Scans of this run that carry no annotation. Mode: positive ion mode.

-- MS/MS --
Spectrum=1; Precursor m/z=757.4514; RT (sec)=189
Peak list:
(757.4579,100)
(743.9678,9)
(735.9337,7)
(715.4053,11)
(715.1595,9)
(709.3177,6)
(708.9799,8)
(700.8644,8)
(699.8867,8)
(691.0607,7)
(676.7168,6)
(645.9302,6)
(620.9489,6)
(618.9178,6)
(602.7484,6)
(597.1755,7)
(574.0209,7)
(567.1456,6)
(560.7584,7)
(557.2807,9)
(556.2985,6)
(533.2910,7)
(530.4815,9)
(515.9414,6)
(389.4573,6)
(385.8645,7)
(382.8583,6)
(353.2110,6)
(316.1258,8)
(315.1241,7)
(312.7057,9)
(309.8691,9)
(264.8547,7)
(225.0900,7)
(213.0880,8)
(159.0958,11)

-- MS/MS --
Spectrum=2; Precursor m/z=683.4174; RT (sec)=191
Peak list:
(683.4204,100)
(663.3915,2)
(656.9796,4)
(637.7118,2)
(622.3047,3)
(588.2475,3)
(578.2731,2)
(562.9066,2)
(557.0411,2)
(548.6038,3)
(532.3427,2)
(513.2334,2)
(505.8411,1)
(499.0017,2)
(486.5925,4)
(482.8340,2)
(475.1950,2)
(475.1758,2)
(455.2645,1)
(425.2129,2)
(407.0401,1)
(402.2371,2)
(398.7332,1)
(328.2332,3)
(159.0901,2)
(130.0676,4)
(128.9990,2)
(84.0480,2)

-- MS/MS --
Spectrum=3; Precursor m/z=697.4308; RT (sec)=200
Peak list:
(697.4326,100)
(695.4164,8)
(671.0316,6)
(623.3480,9)
(577.3132,6)
(576.8922,7)
(575.8204,7)
(535.5327,6)
(534.3488,7)
(527.7616,6)
(507.9985,8)
(494.7664,7)
(476.7979,5)
(462.5249,6)
(391.2094,6)
(335.1875,6)
(299.9070,6)
(277.1396,5)
(270.1516,6)
(256.1285,6)
(231.1539,5)
(218.0908,6)
(212.1062,5)
(158.0920,5)
(129.1057,5)
(120.0810,10)
(107.0485,6)
(84.0459,14)

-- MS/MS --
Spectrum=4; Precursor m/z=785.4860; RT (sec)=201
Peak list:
(785.4852,100)
(783.1838,5)
(732.3766,4)
(725.7282,5)
(710.5370,5)
(706.8723,6)
(704.2982,4)
(692.6115,5)
(649.3442,5)
(633.2728,4)
(611.3539,4)
(603.2161,5)
(572.7864,6)
(567.2953,4)
(549.2969,5)
(500.5464,5)
(449.2373,6)
(446.1896,6)
(355.1002,5)
(317.0927,4)
(304.1446,5)
(299.1469,7)
(257.1367,5)
(237.1318,4)
(227.0110,5)
(214.1219,5)
(213.0880,5)
(212.1081,6)
(200.1401,4)
(159.0909,5)
(129.1038,5)
(120.0800,5)
(110.0690,4)
(102.0574,7)
(86.1044,6)

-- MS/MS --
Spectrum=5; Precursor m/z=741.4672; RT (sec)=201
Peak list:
(741.4579,100)
(739.4083,4)
(733.5494,6)
(732.1995,5)
(732.0555,5)
(712.3245,3)
(705.3956,3)
(669.6451,5)
(653.0148,4)
(632.0068,4)
(623.8783,3)
(622.0048,4)
(601.1381,4)
(597.1569,3)
(558.9587,5)
(555.3883,3)
(516.2743,4)
(512.5582,5)
(479.0068,5)
(465.0900,7)
(460.1788,4)
(400.1751,8)
(373.8305,4)
(358.8394,4)
(298.8189,4)
(273.1640,3)
(185.1726,5)
(182.1266,3)
(167.0962,3)
(159.0860,3)
(136.0768,8)
(110.0763,6)

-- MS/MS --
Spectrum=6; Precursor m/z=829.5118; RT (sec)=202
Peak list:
(829.5185,100)
(804.3669,11)
(771.9036,5)
(753.0131,5)
(748.0087,5)
(726.6995,7)
(723.3463,5)
(679.7034,6)
(678.3581,6)
(654.1717,5)
(645.6074,7)
(623.8926,7)
(576.4571,6)
(506.2560,5)
(503.2456,6)
(498.7533,7)
(493.2793,6)
(344.2153,5)
(343.2118,29)
(296.2027,5)
(277.1501,5)
(273.1736,6)
(272.1722,7)
(256.1328,8)
(229.0992,9)
(215.1402,27)
(197.1687,5)
(120.0805,10)

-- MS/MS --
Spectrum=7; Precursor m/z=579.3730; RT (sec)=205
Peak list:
(579.3724,100)
(574.8646,4)
(568.2619,5)
(532.2513,6)
(520.1463,5)
(519.2245,3)
(515.2374,5)
(515.1965,4)
(513.4279,6)
(510.2939,5)
(496.0527,5)
(495.1826,6)
(494.1656,4)
(490.2676,4)
(490.2128,3)
(477.2035,3)
(470.8551,4)
(468.2480,5)
(448.1956,7)
(435.1932,8)
(425.1432,7)
(362.0342,4)
(359.2114,6)
(353.8970,6)
(321.1254,5)
(287.1467,4)
(280.6914,3)
(269.1398,8)
(225.1043,5)
(188.1306,4)
(174.0946,4)
(169.0699,4)
(133.9803,7)
(80.0523,8)

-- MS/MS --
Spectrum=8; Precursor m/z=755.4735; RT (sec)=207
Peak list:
(755.4750,100)
(751.5275,3)
(745.6631,2)
(716.6752,4)
(702.8743,2)
(699.3864,2)
(691.7201,2)
(685.8647,2)
(672.1020,4)
(656.3752,2)
(650.3321,3)
(632.3631,3)
(621.3419,2)
(573.0579,2)
(510.2354,2)
(493.2825,3)
(383.2023,3)
(361.1990,2)
(347.1596,3)
(270.1468,5)
(266.1699,3)
(237.1317,2)
(224.1311,3)
(222.0777,2)
(217.1358,2)
(212.1014,2)
(197.1328,2)
(164.1064,2)
(156.0721,3)
(86.0980,7)

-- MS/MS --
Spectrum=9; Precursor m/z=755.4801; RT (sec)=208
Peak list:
(755.4767,100)
(735.8488,2)
(719.4310,2)
(701.7164,2)
(682.3668,3)
(635.3741,2)
(622.9695,2)
(591.5541,2)
(571.8187,2)
(559.3057,2)
(554.2895,2)
(546.8005,2)
(493.2720,3)
(458.6510,2)
(394.1795,2)
(385.2063,2)
(354.1846,2)
(313.1420,2)
(216.0997,2)
(159.0734,2)
(129.1041,2)
(110.0737,2)
(104.0500,2)
(86.0989,2)

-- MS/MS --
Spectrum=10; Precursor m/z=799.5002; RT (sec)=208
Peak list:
(799.5026,100)
(797.4103,3)
(797.2054,4)
(795.5776,3)
(794.0136,3)
(767.4559,4)
(745.5101,3)
(744.9642,2)
(728.3816,2)
(654.3511,4)
(636.0150,2)
(635.8279,2)
(626.3096,3)
(613.3476,3)
(609.0997,2)
(575.2825,3)
(569.3035,2)
(505.2552,2)
(377.2635,2)
(249.1801,3)
(237.1291,2)
(233.1389,2)
(212.1004,2)
(185.1672,3)
(129.1028,2)
(86.0967,8)

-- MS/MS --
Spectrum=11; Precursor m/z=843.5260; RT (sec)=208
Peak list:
(843.5223,100)
(841.5507,5)
(841.4897,5)
(841.2635,4)
(840.8212,4)
(840.3582,4)
(838.1208,4)
(837.2347,4)
(828.4681,4)
(823.1783,4)
(820.0740,5)
(808.4300,4)
(805.6780,5)
(802.9011,3)
(782.1094,5)
(781.3621,3)
(767.0726,4)
(759.6376,4)
(687.3683,3)
(685.3229,4)
(598.8595,4)
(588.9678,4)
(582.3550,3)
(559.0493,4)
(451.2504,4)
(440.7806,4)
(438.2375,3)
(271.2052,3)
(234.1274,4)
(226.9664,3)
(211.1468,3)
(120.0805,4)
(86.0978,5)

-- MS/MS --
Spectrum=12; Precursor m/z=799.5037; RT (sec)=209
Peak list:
(799.5008,100)
(797.2574,6)
(795.8003,2)
(776.0259,2)
(751.1659,2)
(744.3425,2)
(740.5573,2)
(739.7276,2)
(714.3828,3)
(713.4223,2)
(707.2165,2)
(597.3192,2)
(524.2898,2)
(521.2745,2)
(475.2459,2)
(216.0960,3)
(187.0715,3)
(136.0801,2)
(120.0843,8)
(102.0541,4)

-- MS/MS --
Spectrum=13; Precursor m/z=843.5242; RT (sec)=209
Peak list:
(843.5241,100)
(842.0101,3)
(841.2296,3)
(838.6751,3)
(832.5792,3)
(829.7930,4)
(822.7032,3)
(811.2305,3)
(804.4984,3)
(802.4153,3)
(797.5096,4)
(717.7057,3)
(669.3539,2)
(627.3512,3)
(613.3305,3)
(605.8245,3)
(602.0644,3)
(519.7943,3)
(513.2705,2)
(488.2602,3)
(487.2527,3)
(474.5728,2)
(453.2186,3)
(413.2923,2)
(377.6932,2)
(348.8782,2)
(348.1772,2)
(290.1883,3)
(251.1470,3)
(213.1304,3)
(212.1017,2)
(157.1030,3)
(141.0668,3)
(127.0508,3)
(120.0819,9)
(86.0975,2)

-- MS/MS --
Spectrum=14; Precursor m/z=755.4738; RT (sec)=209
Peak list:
(755.4747,100)
(740.2977,3)
(735.8661,4)
(723.3926,5)
(715.0721,3)
(698.0319,4)
(690.6062,3)
(687.7239,3)
(673.8488,3)
(673.6233,5)
(671.0306,3)
(647.6974,3)
(644.0215,3)
(622.3474,3)
(618.3204,3)
(590.8193,4)
(578.6483,3)
(553.6263,3)
(538.7777,3)
(534.9874,4)
(506.2350,3)
(478.7666,3)
(460.1754,3)
(294.1811,3)
(294.1485,3)
(254.8880,3)
(238.1120,3)
(198.1693,4)
(157.1335,3)
(147.1153,3)
(120.0777,3)
(110.0735,3)
(87.0544,3)
(86.0957,7)
(84.0810,3)

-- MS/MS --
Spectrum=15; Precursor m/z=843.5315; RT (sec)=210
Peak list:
(843.5270,100)
(841.5019,3)
(841.2601,3)
(838.7057,3)
(829.2071,2)
(820.0990,4)
(807.8267,2)
(789.2809,3)
(788.2571,3)
(747.2288,2)
(742.6611,2)
(687.3665,2)
(683.3818,2)
(666.8401,3)
(663.7331,2)
(483.9164,2)
(411.2050,2)
(355.1573,2)
(320.0624,3)
(197.1053,3)
(185.1640,3)
(182.1404,2)
(159.0767,2)
(120.0815,2)
(86.0955,4)

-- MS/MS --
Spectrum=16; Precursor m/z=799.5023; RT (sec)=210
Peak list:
(799.5013,100)
(797.5127,10)
(796.8740,4)
(795.9799,4)
(781.9474,6)
(759.9099,4)
(739.7561,4)
(732.3741,5)
(688.1054,4)
(673.3608,4)
(593.3038,4)
(579.7757,3)
(568.2881,3)
(528.2576,3)
(517.2579,3)
(400.1535,3)
(354.8489,4)
(332.2061,5)
(331.2007,4)
(229.1140,4)
(221.1093,4)
(158.0801,4)
(136.0765,4)
(129.1057,9)
(129.0708,3)
(120.0840,5)

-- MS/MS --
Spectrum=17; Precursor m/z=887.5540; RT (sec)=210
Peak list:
(887.5530,100)
(884.9617,6)
(884.3129,7)
(866.7752,5)
(866.4457,7)
(860.2479,6)
(859.9214,5)
(850.5424,6)
(848.8062,5)
(808.9769,5)
(807.4408,5)
(802.4341,4)
(778.4150,5)
(666.6220,5)
(506.0434,5)
(459.2702,5)
(286.1374,5)
(285.1181,4)
(245.1227,5)
(226.1646,5)
(159.0966,6)
(155.0800,5)
(136.0721,5)
(129.1010,6)
(102.0559,7)
(86.0941,6)
(84.0463,7)

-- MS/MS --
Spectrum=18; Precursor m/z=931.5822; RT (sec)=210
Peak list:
(931.5772,100)
(929.7208,5)
(929.3771,5)
(928.9843,6)
(926.9420,5)
(925.0262,8)
(923.9224,6)
(923.8461,5)
(918.5660,8)
(911.3907,6)
(904.9942,6)
(904.2975,8)
(840.7209,5)
(808.8839,5)
(714.0566,5)
(669.3637,5)
(616.3322,7)
(416.2186,7)
(354.7763,5)
(324.1663,6)
(323.1697,6)
(298.1371,6)
(226.1618,6)
(159.0896,6)
(136.0786,13)
(120.0815,5)
(86.0950,8)

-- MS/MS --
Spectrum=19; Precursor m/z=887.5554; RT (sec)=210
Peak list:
(887.5522,100)
(885.7253,6)
(884.6496,6)
(883.8918,8)
(883.5345,6)
(883.2422,8)
(882.9056,6)
(878.8982,6)
(876.2469,7)
(871.3013,6)
(868.8062,6)
(865.7784,7)
(803.6384,7)
(800.8594,9)
(787.9586,9)
(637.2931,5)
(607.3167,6)
(588.2969,6)
(428.2630,5)
(299.1441,6)
(195.0793,7)
(159.0927,7)
(137.0815,6)
(136.0770,14)
(120.0798,13)
(86.0970,8)

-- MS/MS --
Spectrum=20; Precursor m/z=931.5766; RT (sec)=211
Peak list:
(931.5826,100)
(928.4682,10)
(928.1736,8)
(920.2722,16)
(920.1091,12)
(915.4752,8)
(910.1253,8)
(853.2379,8)
(845.1108,12)
(843.6648,12)
(822.4156,8)
(811.2062,9)
(795.8103,10)
(666.8481,9)
(620.2996,8)
(554.9633,10)
(338.1786,9)
(326.7333,9)
(274.1051,10)
(256.0825,9)
(255.0669,8)
(120.0815,12)
(102.0562,22)

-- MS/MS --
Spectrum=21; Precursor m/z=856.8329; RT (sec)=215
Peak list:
(853.5394,41)
(852.7798,78)
(852.5565,42)
(852.3772,44)
(848.0399,43)
(846.2473,51)
(843.0682,48)
(840.8450,46)
(833.6658,46)
(833.0878,61)
(828.5870,48)
(818.9532,61)
(805.7505,42)
(781.8188,52)
(780.5284,42)
(729.3864,47)
(498.2940,56)
(315.1769,44)
(286.1443,57)
(277.1208,42)
(240.1405,62)
(229.1324,49)
(217.0838,79)
(201.1191,49)
(198.0906,52)
(197.1287,50)
(187.1145,41)
(159.0933,75)
(136.0767,44)
(130.0655,69)
(120.0784,77)
(117.0603,46)
(110.0720,100)
(101.0709,45)
(86.0949,41)

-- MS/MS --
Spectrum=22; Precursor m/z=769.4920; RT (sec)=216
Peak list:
(769.4909,100)
(767.9485,4)
(767.4166,3)
(766.1852,3)
(765.9582,3)
(764.6125,3)
(759.2789,3)
(749.5331,4)
(748.8707,3)
(735.6642,3)
(733.9448,6)
(733.0533,3)
(726.3452,4)
(717.0397,3)
(563.7976,3)
(372.1878,3)
(359.1514,3)
(318.1835,3)
(277.1160,4)
(186.1201,3)
(159.0947,6)
(130.0654,5)
(129.1034,3)
(121.0870,3)
(120.0815,11)
(86.0965,7)
(84.0416,3)

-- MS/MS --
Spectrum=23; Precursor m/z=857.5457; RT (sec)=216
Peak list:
(857.5425,100)
(855.1681,5)
(854.0044,4)
(851.3721,4)
(849.2741,3)
(848.1418,4)
(847.6654,4)
(843.2071,3)
(836.5507,4)
(832.2906,4)
(831.8085,4)
(830.4935,3)
(825.5342,4)
(821.8741,5)
(814.0793,5)
(647.9968,3)
(636.3226,4)
(593.2989,4)
(292.0993,4)
(274.0984,5)
(229.1247,3)
(217.0817,3)
(160.0929,4)
(159.0917,6)
(138.0561,4)
(130.0663,5)
(129.1017,6)
(121.0837,5)
(120.0810,8)
(101.0749,5)

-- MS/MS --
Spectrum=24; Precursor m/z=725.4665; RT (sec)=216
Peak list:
(725.4644,100)
(714.0402,3)
(694.2787,5)
(666.7296,3)
(643.6282,3)
(618.8475,3)
(552.3104,2)
(527.3206,2)
(483.7493,3)
(471.2278,3)
(399.6965,2)
(392.2273,2)
(354.7748,3)
(330.1716,4)
(245.0823,3)
(230.1169,3)
(183.1190,3)
(173.1283,3)
(156.0785,4)
(136.0761,3)
(129.1023,10)
(84.0452,5)

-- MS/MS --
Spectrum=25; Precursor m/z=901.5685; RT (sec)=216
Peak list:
(901.5684,100)
(895.3490,8)
(893.6702,5)
(888.7383,5)
(888.6523,5)
(888.4659,5)
(887.3577,5)
(885.3307,5)
(884.4244,5)
(880.6606,6)
(872.2031,5)
(833.2087,6)
(411.2217,5)
(381.1534,5)
(374.1812,5)
(366.1379,18)
(316.1507,5)
(274.0900,7)
(248.1266,5)
(235.1071,6)
(217.0848,5)
(212.1033,5)
(204.0876,16)
(187.0794,5)
(186.0775,5)
(168.0652,9)
(167.0326,5)
(159.0933,8)
(147.0780,7)
(138.0547,12)
(130.0668,8)
(129.1039,6)
(126.0565,4)
(121.0840,8)
(120.0812,18)
(86.0968,8)

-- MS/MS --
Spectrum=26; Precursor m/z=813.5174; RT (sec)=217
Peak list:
(813.5180,100)
(811.8878,3)
(810.2653,5)
(806.1473,7)
(805.1030,3)
(804.4228,4)
(802.1794,6)
(801.0286,5)
(800.0132,4)
(793.5399,6)
(755.5408,5)
(644.2897,4)
(498.2566,4)
(370.1346,4)
(249.1416,4)
(245.0873,4)
(212.1067,3)
(204.0908,9)
(201.1239,3)
(195.1117,3)
(138.0574,5)
(126.0551,3)
(120.0810,11)
(101.0715,3)
(86.0943,3)

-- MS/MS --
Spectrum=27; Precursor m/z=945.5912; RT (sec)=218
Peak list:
(945.5956,100)
(943.5953,6)
(943.3831,6)
(943.1424,6)
(942.7067,7)
(937.5869,10)
(936.0895,6)
(935.9217,6)
(935.2979,9)
(932.0379,6)
(922.5700,6)
(919.2674,7)
(915.5399,6)
(903.7111,7)
(902.1105,7)
(895.4948,6)
(886.6536,6)
(866.5010,6)
(811.7576,7)
(806.7767,6)
(366.1413,12)
(292.0987,9)
(276.1346,6)
(274.0958,9)
(217.0871,7)
(204.0862,21)
(186.0761,6)
(168.0659,10)
(159.0952,6)
(138.0571,11)
(136.0810,7)
(120.0809,12)
(86.0967,7)

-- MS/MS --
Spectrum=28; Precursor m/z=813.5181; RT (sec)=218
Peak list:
(813.5181,100)
(811.4976,13)
(809.0359,8)
(803.2833,6)
(802.2454,7)
(801.7892,6)
(798.4323,7)
(785.8909,7)
(785.1798,7)
(782.6268,6)
(761.8046,7)
(750.5137,6)
(747.0541,6)
(734.8790,6)
(701.2144,8)
(655.3521,7)
(221.1016,7)
(216.0992,6)
(215.1416,8)
(185.1633,8)
(169.1348,6)
(129.1040,11)
(120.0827,26)

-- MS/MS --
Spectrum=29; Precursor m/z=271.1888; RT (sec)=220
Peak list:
(271.1916,100)
(212.9493,6)
(210.8420,4)
(201.0517,5)
(136.1201,5)
(118.9910,6)

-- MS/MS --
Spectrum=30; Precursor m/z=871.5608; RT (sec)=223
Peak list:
(871.5575,100)
(869.4871,4)
(869.4576,4)
(868.0119,4)
(865.5900,4)
(858.8259,4)
(856.4778,3)
(856.1209,4)
(851.2417,4)
(839.4288,4)
(834.5624,4)
(823.6218,4)
(813.3217,4)
(801.3401,3)
(734.3781,3)
(638.6075,3)
(565.8069,3)
(452.2587,4)
(348.1573,3)
(226.1545,4)
(171.0782,3)
(169.1330,4)
(159.0894,3)
(137.0796,4)
(136.0753,12)
(130.0660,5)
(121.0856,4)
(120.0838,7)
(86.0957,7)

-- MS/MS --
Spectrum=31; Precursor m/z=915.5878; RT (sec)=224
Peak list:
(915.5842,100)
(913.3781,5)
(897.8705,4)
(897.1071,4)
(892.9172,5)
(888.0076,4)
(887.4416,5)
(879.8915,5)
(871.2079,6)
(817.4152,6)
(702.3365,4)
(684.3372,5)
(586.8430,5)
(544.2754,5)
(499.2558,4)
(497.2459,4)
(440.2112,5)
(417.2134,5)
(416.2156,10)
(383.1945,4)
(330.1799,4)
(270.1477,5)
(248.1297,8)
(242.1841,4)
(197.1263,4)
(195.0829,4)
(183.1502,4)
(165.1018,5)
(147.0752,7)
(138.0555,4)
(136.0760,15)
(129.1017,11)
(121.0862,5)
(120.0814,27)
(86.0970,6)

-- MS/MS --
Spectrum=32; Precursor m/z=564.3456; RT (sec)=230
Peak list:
(564.3484,100)
(562.3853,7)
(561.3445,11)
(557.1883,6)
(545.3078,9)
(521.1646,6)
(519.5755,7)
(518.1604,6)
(516.1603,6)
(513.0712,6)
(505.3255,9)
(463.2385,6)
(427.1612,6)
(426.2230,6)
(375.1293,7)
(343.0548,6)
(333.7087,8)
(323.2075,5)
(310.9765,6)
(296.1902,6)
(296.0349,5)
(257.1880,6)
(257.1539,7)
(245.1021,6)
(234.1668,6)
(194.1226,7)
(191.1399,7)
(187.1268,5)
(165.0991,6)
(147.1066,10)
(143.1003,6)
(133.0867,7)
(117.0949,7)
(103.0693,5)
(101.0592,5)
(89.0546,7)

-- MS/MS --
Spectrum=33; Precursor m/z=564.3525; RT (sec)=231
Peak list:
(564.3458,100)
(561.8245,4)
(545.0930,4)
(544.3035,4)
(539.3179,4)
(522.3256,4)
(522.2380,4)
(521.1648,5)
(507.8627,4)
(502.0693,4)
(480.1184,3)
(478.9493,5)
(417.1323,4)
(390.2336,4)
(389.2598,5)
(383.8812,4)
(375.1115,4)
(373.2209,3)
(333.2299,3)
(315.1478,4)
(312.2210,4)
(304.6844,6)
(279.1725,4)
(220.1458,4)
(216.1324,4)
(191.1265,8)
(150.1178,3)
(147.1023,8)
(142.9393,4)
(133.0896,6)
(118.0825,4)
(113.0570,4)
(103.0790,5)
(89.0591,13)
(83.0853,6)

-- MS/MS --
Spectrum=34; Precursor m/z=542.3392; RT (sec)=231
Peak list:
(542.3345,100)
(540.2549,4)
(513.0600,4)
(492.1010,3)
(470.4250,4)
(455.0476,3)
(444.0999,3)
(442.9633,4)
(377.1484,3)
(367.2829,5)
(348.0777,3)
(342.7335,3)
(336.9042,3)
(329.0662,3)
(327.7789,3)
(311.2034,5)
(298.0812,3)
(281.1100,3)
(281.0739,3)
(235.1654,3)
(227.1190,3)
(219.1644,3)
(200.8965,3)
(191.1315,5)
(177.1144,6)
(173.1202,3)
(172.1095,3)
(172.0655,3)
(169.1160,4)
(161.1152,4)
(155.0700,3)
(147.1008,3)
(129.0865,3)
(103.0765,7)
(89.0568,3)
(87.0812,3)

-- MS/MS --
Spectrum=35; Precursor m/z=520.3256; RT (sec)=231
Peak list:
(520.3253,100)
(518.3284,3)
(518.1060,3)
(474.0003,2)
(461.2662,2)
(454.2963,3)
(451.0111,2)
(431.2825,2)
(427.1646,3)
(408.1444,2)
(396.7677,2)
(365.1227,2)
(357.1613,2)
(345.2473,2)
(327.2898,2)
(318.2151,3)
(317.1636,2)
(293.1988,2)
(283.2174,2)
(249.2603,3)
(222.9067,2)
(199.0957,3)
(197.1298,2)
(191.1311,2)
(180.1065,3)
(178.1178,5)
(169.1100,3)
(147.1030,14)
(139.1090,3)
(137.0975,2)
(133.0865,4)
(122.1030,2)
(117.0879,2)
(115.0768,3)
(103.0751,5)
(89.0597,7)

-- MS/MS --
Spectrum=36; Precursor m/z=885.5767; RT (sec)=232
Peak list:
(885.5715,100)
(883.9397,5)
(883.5079,4)
(882.8582,4)
(882.0948,5)
(880.3137,3)
(878.2436,5)
(877.4686,5)
(877.3273,5)
(877.2747,5)
(875.4631,3)
(870.7808,4)
(859.3708,3)
(857.1149,3)
(847.9705,4)
(846.9954,5)
(845.5831,3)
(843.9736,3)
(841.1976,5)
(837.7645,3)
(825.9499,4)
(804.9652,4)
(768.4695,4)
(684.2304,4)
(673.3187,4)
(644.6104,3)
(503.8494,3)
(223.1096,3)
(147.0738,4)
(141.1028,4)
(129.1025,7)
(86.0966,3)

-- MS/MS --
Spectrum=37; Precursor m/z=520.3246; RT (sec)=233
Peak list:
(520.3223,100)
(518.3098,2)
(510.3706,4)
(509.8323,4)
(488.0714,3)
(455.1764,2)
(450.1985,2)
(435.2608,3)
(418.2521,2)
(403.8864,3)
(387.2343,4)
(369.2552,3)
(367.2417,5)
(359.7510,2)
(357.8974,3)
(347.2189,3)
(342.2140,2)
(327.2877,3)
(307.2673,2)
(279.1956,3)
(240.9324,2)
(238.1613,5)
(219.1590,4)
(209.1210,3)
(194.1187,3)
(191.1285,4)
(179.1279,3)
(169.0878,3)
(152.0434,2)
(147.0994,8)
(135.1194,4)
(134.0869,3)
(133.0879,7)
(117.0899,4)
(103.0748,3)
(87.0430,5)

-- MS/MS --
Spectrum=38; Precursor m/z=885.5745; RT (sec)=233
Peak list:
(885.5719,100)
(883.7728,4)
(883.4523,7)
(883.0761,4)
(882.9446,5)
(879.8933,4)
(878.6752,5)
(878.6285,8)
(878.4003,4)
(878.3270,4)
(875.9917,4)
(873.0659,4)
(871.7333,5)
(867.8357,4)
(866.3998,4)
(865.8941,4)
(859.9388,4)
(857.2623,4)
(856.8638,4)
(856.5006,3)
(836.8058,4)
(824.7049,4)
(816.9359,4)
(815.6291,4)
(795.6752,4)
(756.3953,4)
(650.3299,3)
(129.1039,6)
(120.0824,9)
(86.0993,6)
(84.0430,4)

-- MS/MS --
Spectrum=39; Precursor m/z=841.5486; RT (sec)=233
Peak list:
(841.5535,100)
(839.9373,5)
(839.5588,5)
(839.0016,4)
(838.6035,5)
(836.1965,6)
(833.1232,6)
(830.5317,6)
(822.7969,5)
(817.1064,4)
(814.9408,6)
(809.2930,4)
(801.8546,7)
(796.1102,5)
(788.4291,4)
(768.6868,7)
(759.1179,5)
(708.0626,5)
(502.2517,4)
(499.2490,4)
(214.1235,6)
(186.0778,7)
(171.0772,6)
(159.0940,10)
(129.1007,4)
(120.0814,7)
(86.0964,6)

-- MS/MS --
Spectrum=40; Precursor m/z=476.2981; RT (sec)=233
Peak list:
(476.2983,100)
(473.2912,11)
(468.1443,4)
(460.3309,3)
(450.2136,4)
(435.3559,5)
(428.8933,6)
(420.2016,4)
(401.1567,3)
(398.7967,4)
(388.0802,4)
(375.1620,4)
(360.9345,7)
(357.1757,4)
(343.1864,7)
(342.2758,6)
(299.1403,7)
(290.1681,4)
(283.2450,6)
(273.1114,8)
(253.1271,6)
(231.1030,5)
(213.9719,6)
(195.1157,6)
(182.1244,8)
(181.1250,9)
(163.0079,4)
(133.0858,8)
(119.0702,6)
(103.0739,18)
(101.0593,5)
(87.0788,5)

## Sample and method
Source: Homo sapiens
Acquired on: maXis
Preparation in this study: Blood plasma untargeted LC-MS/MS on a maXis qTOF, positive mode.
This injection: method: LC-MS/MS positive mode maXis; time: 000 min after dosing; clinical group: before antibiotics; treatment: probe drugs (omeprazole, dextromethorphan, caffeine, midazolam); material: blood plasma
Title: INN - Drug Metabolism Blood
Accession: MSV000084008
